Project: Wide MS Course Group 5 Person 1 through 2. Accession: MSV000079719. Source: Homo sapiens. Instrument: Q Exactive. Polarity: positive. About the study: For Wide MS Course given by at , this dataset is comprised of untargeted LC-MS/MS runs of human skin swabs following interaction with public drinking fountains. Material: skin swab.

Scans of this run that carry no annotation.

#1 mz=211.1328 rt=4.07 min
(79.0549,26)
(81.0341,100)
(81.0705,37)
(83.0497,41)
(83.0861,54)
(85.0654,32)
(91.0547,34)
(93.0704,32)
(95.0496,53)
(99.0445,54)
(105.0350,40)
(105.0702,33)
(107.0859,29)
(119.0858,39)
(133.1013,46)
(147.1168,38)
(149.0597,62)
(153.0909,36)
(157.1011,32)
(175.1116,46)
(193.1223,98)
(211.1360,51)

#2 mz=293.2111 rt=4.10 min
(81.0704,49)
(93.0703,53)
(95.0496,82)
(95.0860,54)
(99.0445,37)
(99.0809,47)
(105.0702,35)
(107.0859,60)
(109.0651,38)
(109.1015,41)
(119.0857,39)
(121.1014,42)
(123.0807,46)
(127.1119,44)
(133.1013,44)
(147.1169,36)
(149.0962,47)
(151.1117,100)
(163.1117,44)
(209.1171,67)
(275.2049,44)
(277.2206,35)

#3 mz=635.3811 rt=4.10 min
(81.0705,6)
(89.0602,13)
(93.0704,7)
(95.0495,8)
(95.0861,8)
(97.0651,7)
(97.1018,6)
(99.0444,7)
(107.0859,8)
(109.0652,7)
(123.0805,10)
(125.0963,14)
(133.0858,8)
(153.0910,7)
(189.1125,10)
(227.1271,12)
(245.1378,7)
(251.1257,9)
(309.1670,6)
(419.2415,9)
(577.3384,6)
(635.3786,100)

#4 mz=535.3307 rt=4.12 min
(81.0704,4)
(93.0704,4)
(95.0858,4)
(99.0445,4)
(107.0858,6)
(109.0651,4)
(111.0806,3)
(123.0806,4)
(125.0962,8)
(133.1013,3)
(137.0598,4)
(149.0961,4)
(165.0898,3)
(184.0730,5)
(227.1267,3)
(335.1824,7)
(379.2098,4)
(393.2255,5)
(419.2422,5)
(477.2828,6)
(517.3181,5)
(535.3277,100)

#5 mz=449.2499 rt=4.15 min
(81.0705,47)
(93.0704,52)
(95.0860,56)
(99.0445,69)
(107.0859,62)
(109.0651,48)
(109.1015,44)
(111.0820,38)
(119.0858,37)
(123.0806,59)
(125.0962,100)
(135.0803,38)
(149.0961,41)
(165.0906,57)
(189.1147,47)
(191.1075,43)
(193.1201,90)
(227.1274,82)
(245.1422,59)
(249.1470,43)
(351.2145,72)
(415.2339,53)

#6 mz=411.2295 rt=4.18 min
(81.0705,63)
(93.0704,63)
(95.0506,42)
(95.0860,65)
(97.0653,51)
(97.1017,43)
(99.0445,67)
(107.0859,85)
(109.0652,54)
(109.1016,72)
(119.0858,42)
(121.1014,52)
(123.0807,86)
(125.0963,100)
(133.1013,61)
(135.0806,50)
(137.0960,41)
(149.0981,51)
(151.1118,54)
(163.1118,42)
(183.1016,49)
(240.1592,86)

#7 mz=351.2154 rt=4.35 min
(81.0705,24)
(93.0704,43)
(95.0505,13)
(95.0860,29)
(99.0445,24)
(99.0808,16)
(107.0858,27)
(109.0650,20)
(109.1014,17)
(111.0809,16)
(119.0858,15)
(121.1028,17)
(123.0805,19)
(125.0963,21)
(135.0804,15)
(145.1015,14)
(147.1167,13)
(149.0962,14)
(151.1117,18)
(163.1117,14)
(333.2060,18)
(351.2201,100)

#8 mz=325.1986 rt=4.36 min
(81.0704,100)
(83.0496,62)
(93.0703,91)
(95.0496,51)
(95.0859,88)
(97.0652,52)
(99.0445,80)
(99.0809,70)
(107.0858,98)
(109.0651,84)
(109.1015,70)
(119.0856,55)
(121.1029,61)
(123.0805,62)
(125.0961,72)
(135.0805,54)
(153.0909,50)
(154.1227,90)
(163.1117,60)
(289.1840,66)
(291.2000,54)
(307.1957,64)

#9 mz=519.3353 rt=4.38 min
(81.0704,4)
(93.0704,4)
(95.0495,3)
(95.0859,4)
(97.0653,3)
(97.1018,3)
(99.0445,5)
(107.0859,6)
(109.0651,3)
(109.1014,3)
(121.1011,3)
(123.0806,3)
(125.0962,7)
(133.1014,3)
(135.0806,3)
(149.0959,4)
(184.0734,5)
(189.1137,3)
(227.1270,3)
(419.2390,3)
(501.3258,3)
(519.3350,100)

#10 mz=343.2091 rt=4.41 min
(95.0859,1)
(109.1015,1)
(226.2162,1)
(240.2319,25)
(241.2352,6)
(343.2088,100)

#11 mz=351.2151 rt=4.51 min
(81.0705,29)
(93.0704,31)
(95.0860,29)
(97.0652,15)
(99.0446,20)
(99.0809,19)
(107.0858,27)
(109.0651,20)
(109.1015,19)
(111.0808,17)
(119.0858,18)
(121.1014,20)
(123.0806,22)
(125.0962,21)
(133.1012,16)
(135.0806,14)
(147.1168,15)
(149.0963,16)
(151.1136,18)
(163.1115,15)
(333.2117,18)
(351.2201,100)

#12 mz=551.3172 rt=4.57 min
(81.0704,54)
(83.0498,38)
(93.0704,47)
(95.0860,59)
(97.1016,52)
(99.0446,52)
(107.0858,75)
(109.0651,51)
(109.1014,40)
(123.0435,56)
(123.0807,49)
(125.0962,100)
(153.0913,44)
(165.0907,44)
(184.0757,45)
(189.1147,58)
(191.1053,40)
(193.1213,48)
(227.1272,59)
(251.1255,50)
(309.1668,49)
(335.1821,37)

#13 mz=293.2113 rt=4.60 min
(79.0548,33)
(81.0705,49)
(93.0703,44)
(95.0496,40)
(95.0860,48)
(105.0702,33)
(107.0494,30)
(107.0858,63)
(109.1015,36)
(119.0857,42)
(121.1013,40)
(123.0805,27)
(125.0962,46)
(133.1012,43)
(137.0961,32)
(147.1167,30)
(149.0960,61)
(151.1117,60)
(163.1116,31)
(275.2003,100)
(276.2035,29)
(293.2151,72)

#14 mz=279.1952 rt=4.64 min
(81.0705,77)
(83.0861,29)
(93.0703,62)
(95.0860,100)
(97.0653,30)
(99.0808,29)
(105.0702,36)
(107.0858,58)
(109.0651,46)
(109.1014,70)
(111.1172,47)
(119.0858,35)
(121.1013,61)
(123.0807,29)
(123.1170,32)
(125.0598,82)
(127.1118,54)
(133.1012,36)
(135.1169,47)
(149.0232,44)
(149.1325,35)
(279.1993,87)

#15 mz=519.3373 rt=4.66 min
(81.0704,6)
(93.0704,6)
(95.0496,5)
(95.0861,8)
(99.0444,4)
(107.0858,8)
(109.0651,5)
(109.1014,6)
(111.0808,5)
(119.0856,5)
(121.1013,5)
(123.0805,5)
(125.0961,8)
(133.1012,5)
(135.0806,4)
(135.1170,4)
(143.1065,4)
(145.1011,4)
(147.1166,4)
(149.0961,6)
(461.2886,4)
(519.3352,100)

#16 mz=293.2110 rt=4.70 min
(81.0705,57)
(93.0703,49)
(95.0496,42)
(95.0860,60)
(99.0809,47)
(105.0703,32)
(107.0859,60)
(109.1015,43)
(119.0857,41)
(121.1013,41)
(123.0806,34)
(125.0962,43)
(133.1012,43)
(135.1169,33)
(137.0961,34)
(149.0961,34)
(151.1117,93)
(163.1117,46)
(195.1014,44)
(275.2050,55)
(277.2206,50)
(293.2149,100)

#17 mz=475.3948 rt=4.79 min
(95.0860,3)
(149.0596,7)
(236.1675,15)
(240.2320,100)
(241.2353,18)
(475.3922,14)

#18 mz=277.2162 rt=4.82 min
(79.0548,23)
(81.0705,100)
(91.0556,26)
(93.0703,52)
(95.0860,94)
(99.0809,23)
(105.0702,35)
(107.0859,42)
(109.0651,28)
(109.1015,56)
(119.0857,24)
(121.1013,35)
(123.1170,31)
(133.1012,31)
(135.1168,37)
(145.1012,20)
(147.1186,23)
(149.0253,30)
(149.1324,24)
(151.1117,25)
(163.1115,21)
(233.1329,28)

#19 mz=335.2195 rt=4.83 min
(81.0705,7)
(85.0653,5)
(93.0704,7)
(95.0859,9)
(99.0444,5)
(99.0809,6)
(105.0703,5)
(107.0859,7)
(109.0650,5)
(109.1015,5)
(111.0821,4)
(119.0872,4)
(121.1028,5)
(123.0807,6)
(125.0961,7)
(133.1013,6)
(145.1010,4)
(147.1170,4)
(149.0980,4)
(151.1135,5)
(317.2169,4)
(335.2188,100)

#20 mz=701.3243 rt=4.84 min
(81.0705,6)
(89.0610,5)
(93.0703,6)
(95.0496,6)
(95.0860,7)
(97.0652,4)
(97.1016,5)
(99.0444,6)
(107.0858,8)
(109.0650,6)
(109.1014,6)
(111.0819,5)
(119.0858,5)
(121.1014,5)
(123.0806,6)
(125.0962,10)
(133.1013,6)
(149.0960,6)
(189.1145,5)
(227.1309,8)
(557.2180,8)
(701.3289,100)

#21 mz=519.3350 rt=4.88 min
(81.0704,7)
(93.0704,6)
(95.0495,4)
(95.0860,7)
(97.1016,5)
(99.0444,4)
(107.0859,8)
(109.0649,4)
(109.1014,7)
(119.0858,5)
(121.1013,6)
(123.0804,5)
(125.0962,10)
(133.1013,5)
(135.0806,4)
(137.0599,5)
(149.0961,6)
(184.0731,4)
(189.1133,5)
(212.2006,5)
(227.1270,4)
(519.3328,100)

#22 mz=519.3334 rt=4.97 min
(81.0704,6)
(83.0498,4)
(93.0704,6)
(95.0497,4)
(95.0860,7)
(97.0651,4)
(97.1016,4)
(99.0445,4)
(107.0859,9)
(109.0651,4)
(109.1016,8)
(111.0807,4)
(119.0860,4)
(121.1013,5)
(123.0806,5)
(125.0963,9)
(133.1012,4)
(135.0807,4)
(147.1164,4)
(149.0962,5)
(155.1067,4)
(519.3326,100)

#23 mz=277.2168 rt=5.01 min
(79.0556,33)
(81.0705,95)
(91.0548,33)
(93.0703,67)
(95.0860,93)
(105.0702,44)
(107.0859,73)
(109.0650,36)
(109.1015,58)
(119.0858,45)
(121.1013,65)
(123.1170,34)
(133.1012,43)
(135.1168,58)
(145.1012,28)
(147.1168,38)
(149.0253,46)
(149.0981,29)
(149.1345,32)
(151.1119,34)
(163.1117,27)
(277.2208,100)

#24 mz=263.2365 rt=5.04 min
(79.0548,18)
(81.0705,76)
(83.0869,19)
(93.0704,36)
(95.0860,100)
(99.0820,14)
(105.0703,26)
(107.0859,35)
(109.0651,16)
(109.1015,63)
(119.0858,29)
(121.1014,43)
(123.1170,30)
(133.1013,37)
(135.1168,31)
(147.1169,29)
(149.1326,21)
(161.1326,27)
(163.1483,21)
(175.1481,16)
(245.2262,77)
(246.2296,19)

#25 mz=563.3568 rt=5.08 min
(81.0704,9)
(93.0704,9)
(95.0497,7)
(95.0859,11)
(97.0652,6)
(99.0445,7)
(107.0858,11)
(109.1015,9)
(119.0860,7)
(121.1014,7)
(123.0419,7)
(123.0805,6)
(125.0963,15)
(133.1013,8)
(135.0805,6)
(153.0909,7)
(227.1265,6)
(363.2144,6)
(421.2568,9)
(447.2754,11)
(505.3139,7)
(563.3627,100)

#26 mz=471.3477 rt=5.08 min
(81.0705,50)
(83.0860,29)
(93.0704,48)
(95.0860,69)
(107.0859,73)
(109.1014,65)
(119.0857,28)
(121.1014,43)
(123.1169,27)
(125.0961,30)
(133.1012,24)
(135.1168,27)
(137.1324,57)
(155.1430,59)
(175.1115,24)
(275.1688,23)
(299.2015,24)
(353.2471,27)
(435.3254,31)
(453.3367,100)
(454.3394,47)
(471.3547,84)

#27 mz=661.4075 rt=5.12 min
(81.0705,61)
(83.0499,38)
(89.0603,94)
(93.0704,62)
(95.0861,85)
(97.0653,46)
(97.1016,58)
(107.0859,100)
(109.0652,43)
(109.1015,65)
(119.0857,49)
(121.1015,66)
(123.0807,44)
(125.0963,94)
(133.0861,56)
(133.1030,51)
(135.0806,43)
(145.1015,39)
(149.0963,48)
(167.1090,44)
(189.1145,41)
(227.1311,50)

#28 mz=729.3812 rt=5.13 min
(83.0497,5)
(89.0602,10)
(93.0703,8)
(95.0496,6)
(95.0860,10)
(97.0653,6)
(99.0446,5)
(107.0858,11)
(109.0663,5)
(109.1015,6)
(111.0444,5)
(121.1014,6)
(123.0806,7)
(125.0962,12)
(133.0859,5)
(133.1012,7)
(147.1169,5)
(149.0959,7)
(189.1145,5)
(227.1309,7)
(557.2216,8)
(729.3831,100)

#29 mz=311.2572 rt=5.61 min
(79.0549,7)
(81.0704,34)
(83.0861,33)
(85.1017,12)
(91.0547,14)
(93.0703,16)
(95.0859,36)
(97.0652,11)
(97.1016,29)
(107.0859,15)
(109.1015,23)
(111.0808,9)
(111.1184,10)
(121.1014,26)
(123.1184,12)
(125.0963,11)
(133.1029,7)
(135.1168,21)
(149.1328,13)
(237.2215,7)
(257.0873,9)
(311.2563,100)

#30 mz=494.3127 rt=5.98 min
(89.0602,10)
(133.0859,6)
(369.2329,3)
(369.2533,4)
(369.2973,100)
(370.3006,27)
(413.3235,30)
(414.3268,25)
(415.3292,5)
(449.2537,4)

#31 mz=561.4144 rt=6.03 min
(85.1017,5)
(89.0602,36)
(127.1118,8)
(133.0859,24)
(177.1121,6)
(195.1227,13)
(201.1481,9)
(239.1485,8)
(327.2515,5)
(391.3413,58)
(392.3444,15)
(435.3676,19)
(436.4017,100)
(437.4045,33)
(438.4090,4)
(480.4254,23)
(481.4285,25)
(482.4306,5)

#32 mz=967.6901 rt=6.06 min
(81.0711,1)
(85.0771,1)
(87.0454,1)
(88.8770,1)
(89.0608,1)
(93.0709,1)
(95.0866,1)
(99.0815,1)
(109.0661,1)
(115.0771,1)
(117.0923,1)
(118.9298,1)
(123.0817,1)
(133.0870,3)
(162.0771,1)
(177.1146,1)
(547.2911,1)
(662.5952,1)
(967.6887,100)

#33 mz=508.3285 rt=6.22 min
(89.0602,6)
(133.0860,5)
(383.3127,100)
(384.3163,27)
(427.3394,11)
(428.3424,13)
(463.2689,4)

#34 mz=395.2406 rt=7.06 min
(82.9781,2)
(85.1024,2)
(97.1022,2)
(110.0731,2)
(112.0884,3)
(173.0120,3)
(174.9920,3)
(229.1633,2)
(264.0939,2)
(269.7275,3)
(279.8655,2)
(303.2340,10)
(349.1949,5)
(349.2411,36)
(350.2436,9)
(379.3189,2)
(391.2845,3)
(395.2407,100)

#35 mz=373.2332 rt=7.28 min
(90.9772,69)
(91.9226,4)
(103.0775,3)
(112.0883,4)
(144.1600,4)
(161.0835,4)
(327.1930,8)
(327.2268,100)
(328.2301,23)
(355.7531,3)

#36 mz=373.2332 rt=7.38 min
(90.9771,81)
(327.1934,8)
(327.2270,100)
(328.2301,21)
(373.2377,28)

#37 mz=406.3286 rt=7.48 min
(80.9493,4)
(81.0196,7)
(89.0611,4)
(109.0770,3)
(110.0722,3)
(134.9950,3)
(135.0047,15)
(177.1144,3)
(208.1026,3)
(250.1824,4)
(329.7951,3)
(346.3128,7)
(360.3228,66)
(361.3334,16)
(406.3289,100)

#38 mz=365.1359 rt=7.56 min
(85.0771,3)
(90.9777,5)
(109.0775,3)
(110.0725,5)
(112.0879,5)
(121.1017,3)
(124.9122,3)
(162.9997,7)
(184.8906,7)
(303.2346,5)
(318.2078,4)
(319.2250,4)
(325.1821,4)
(355.1541,3)
(356.1907,4)
(365.1360,100)

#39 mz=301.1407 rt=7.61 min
(77.8974,4)
(80.9488,6)
(97.0768,6)
(107.0229,6)
(109.0773,5)
(110.0719,15)
(111.0933,6)
(112.0881,11)
(122.0721,5)
(123.0930,4)
(137.0614,7)
(138.1038,6)
(149.0835,6)
(150.1044,5)
(151.0991,6)
(177.1151,9)
(261.1883,7)
(301.1405,100)

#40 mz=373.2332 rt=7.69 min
(90.9772,69)
(327.1925,7)
(327.2271,100)
(328.2299,23)
(373.2380,20)

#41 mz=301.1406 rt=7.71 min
(80.9491,8)
(90.9778,7)
(97.0774,6)
(106.1304,5)
(107.0230,7)
(107.9679,8)
(109.0773,5)
(110.0730,24)
(111.0810,5)
(112.0886,16)
(121.1024,5)
(122.0726,7)
(124.0879,5)
(137.0833,7)
(151.0995,7)
(162.1044,6)
(163.0996,7)
(175.0996,7)
(190.1122,6)
(240.2357,5)
(261.1128,5)
(301.1412,100)

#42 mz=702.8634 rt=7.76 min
(90.9771,38)
(158.9641,46)
(226.9514,100)
(227.9547,5)
(294.9387,6)
(362.9261,21)
(430.9131,6)

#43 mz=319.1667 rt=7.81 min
(113.9654,5)
(159.9710,4)
(198.8572,6)
(199.8936,3)
(216.8524,9)
(217.9053,3)
(226.8526,4)
(234.8600,21)
(244.8594,21)
(246.8608,9)
(254.8439,23)
(256.8432,29)
(272.8545,52)
(273.8557,11)
(274.8542,100)
(297.8689,7)
(319.1661,69)

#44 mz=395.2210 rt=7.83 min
(124.0884,7)
(228.8894,15)
(231.1266,5)
(236.8776,18)
(238.8737,32)
(254.8890,23)
(255.8871,13)
(256.8841,100)
(272.1520,4)
(296.1551,8)
(332.8593,19)
(336.8070,5)
(338.1652,6)
(350.8708,61)

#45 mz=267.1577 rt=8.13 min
(99.0455,12)
(107.0870,4)
(109.0664,6)
(123.0824,5)
(135.0820,4)
(149.0975,4)
(188.8968,5)
(191.1085,5)
(192.9130,5)
(206.9089,4)
(209.1196,13)
(215.8974,6)
(216.8906,55)
(220.9087,12)
(226.8789,4)
(231.1412,5)
(234.9014,30)
(243.8930,6)
(244.8857,100)
(245.8900,15)
(249.1513,11)
(267.1570,84)

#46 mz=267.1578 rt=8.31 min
(81.0713,4)
(85.0661,4)
(95.0867,4)
(99.0452,7)
(109.0661,5)
(123.0814,6)
(125.0608,4)
(139.0767,4)
(173.0970,4)
(207.1402,4)
(209.1196,13)
(215.8960,7)
(216.8912,36)
(220.9076,8)
(226.8779,4)
(231.1408,5)
(234.9012,34)
(243.8924,5)
(244.8858,100)
(245.8907,7)
(249.1503,6)
(267.1561,74)

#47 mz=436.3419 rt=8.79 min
(149.0233,100)
(150.0287,11)
(167.0357,13)
